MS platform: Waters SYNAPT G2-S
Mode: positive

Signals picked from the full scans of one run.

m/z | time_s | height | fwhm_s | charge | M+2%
800.259 | 1398 | 5.2e2 | 7 | - | -
570.597 | 1407 | 4.7e2 | 12 | - | -
262.981 | 1410 | 4.6e2 | 26 | - | -
708.136 | 1411 | 4.7e2 | 23 | - | -
528.513 | 1414 | 4.9e2 | 34 | - | -
785.237 | 1419 | 4.6e2 | 16 | 1 | -
139.915 | 1422 | 6.2e2 | 16 | - | -
688.205 | 1422 | 4.7e2 | 11 | - | -
780.157 | 1423 | 8.7e2 | 7 | - | -
762.208 | 1428 | 6.5e2 | 4 | 1 | -
707.136 | 1433 | 6.7e2 | 7 | - | -
780.156 | 1446 | 9.8e2 | 7 | - | -
802.245 | 1446 | 6.7e2 | 20 | - | -
366.408 | 1447 | 5.8e2 | 20 | - | -
176.875 | 1448 | 7.8e2 | 29 | - | -
782.148 | 1448 | 6.8e2 | 21 | - | -
570.601 | 1448 | 5.0e2 | 9 | - | -
688.197 | 1449 | 7.6e2 | 33 | - | -
528.512 | 1453 | 4.9e2 | 16 | 1 | -
763.217 | 1456 | 4.6e2 | 11 | - | -
782.155 | 1466 | 5.6e2 | 10 | - | -
782.145 | 1469 | 6.4e2 | 7 | - | -
176.876 | 1480 | 5.3e2 | 12 | - | -
